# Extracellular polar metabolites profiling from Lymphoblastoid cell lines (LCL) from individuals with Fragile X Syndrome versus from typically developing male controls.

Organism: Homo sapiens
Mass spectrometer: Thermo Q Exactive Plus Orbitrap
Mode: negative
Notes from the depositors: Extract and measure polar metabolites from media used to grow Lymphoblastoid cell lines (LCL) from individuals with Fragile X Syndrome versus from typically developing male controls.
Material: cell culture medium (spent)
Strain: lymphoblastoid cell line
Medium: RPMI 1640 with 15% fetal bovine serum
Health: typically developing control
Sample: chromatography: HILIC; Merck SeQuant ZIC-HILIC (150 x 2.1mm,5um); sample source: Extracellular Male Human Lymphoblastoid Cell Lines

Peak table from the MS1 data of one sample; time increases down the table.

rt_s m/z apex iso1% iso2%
341 269.079 7.2e4 - -
341 299.126 7.1e4 - -
341 320.126 7.0e4 - -
341 258.099 7.0e4 - -
341 267.953 6.1e4 - -
341 280.049 5.5e4 - -
341 312.998 1.0e5 - -
341 227.971 9.4e4 - -
342 317.045 4.1e5 20 -
342 74.023 2.2e5 - -
342 297.153 2.2e5 - -
342 84.008 1.9e5 - -
342 340.203 1.0e5 - -
342 431.088 8.8e4 - -
342 409.092 7.9e4 - -
342 245.945 7.8e4 - -
344 96.008 4.7e5 - -
344 280.063 4.0e5 - -
344 315.050 3.7e5 - -
344 137.035 3.5e5 - -
344 117.019 3.3e5 - -
344 114.018 3.0e5 - -
344 239.105 2.1e5 - -
344 110.023 2.1e5 - -
344 168.014 1.8e5 - -
344 201.077 1.5e5 - -
344 110.043 1.1e5 - -
344 248.007 1.1e5 - -
344 238.084 8.1e4 - -
344 244.120 7.4e4 - -
344 265.121 7.2e4 - -
344 283.058 7.0e4 - -
344 255.088 6.9e4 - -
344 279.111 6.8e4 - -
345 160.051 3.7e5 - -
345 132.090 2.6e5 - -
345 96.976 2.4e5 - -
345 267.074 1.8e5 6 -
345 230.067 1.1e5 - -
345 319.042 8.7e4 - -
345 222.078 7.0e4 - -
345 308.100 5.6e4 - -
345 336.134 5.6e4 - -
346 216.089 3.0e5 - -
346 131.083 1.8e5 - -
346 204.017 1.4e5 - -
346 269.116 1.1e5 - -
346 317.102 1.1e5 - -
346 261.088 5.5e4 - -
346 285.111 5.3e4 - -
348 136.039 3.6e5 - -
348 130.081 3.3e5 - -
348 283.068 2.1e5 8 -
348 333.006 1.1e5 - -
348 312.094 6.6e4 - -
348 269.051 6.3e4 - -
348 230.962 5.6e4 - -
348 247.071 5.3e4 - -
348 266.080 4.8e4 - -
349 128.053 1.4e5 - -
349 335.058 8.4e4 - -
349 539.070 5.6e4 - -
349 476.209 4.9e4 - -
351 86.023 3.9e5 - -
351 117.019 2.7e5 - -
351 165.076 2.6e5 - -
351 111.055 2.4e5 - -
351 134.071 2.3e5 - -
351 100.039 2.2e5 - -
351 191.057 2.1e5 - -
351 228.089 2.0e5 5 -
351 113.034 1.8e5 - -
351 76.003 1.7e5 - -
351 162.030 1.3e5 - -
351 226.073 1.2e5 - -
351 176.057 1.1e5 - -
351 227.105 1.0e5 - -
351 223.073 9.9e4 - -
351 240.089 9.4e4 - -
351 115.050 9.0e4 - -
351 101.932 9.0e4 - -
351 268.095 8.9e4 - -
351 257.116 8.5e4 - -
351 244.084 7.9e4 - -
351 232.084 7.6e4 - -
351 264.100 6.8e4 - -
351 234.099 6.7e4 - -
351 296.126 6.0e4 - -
351 229.072 5.8e4 - -
351 335.002 5.6e4 - -
351 282.111 5.3e4 - -
351 403.136 5.3e4 - -
351 271.095 5.2e4 - -
351 265.084 5.0e4 - -
351 294.120 4.8e4 - -
352 310.097 2.5e5 16 -
352 128.050 1.7e5 - -
352 178.072 1.2e5 - -
352 181.954 9.8e4 - -
352 185.056 7.2e4 - -
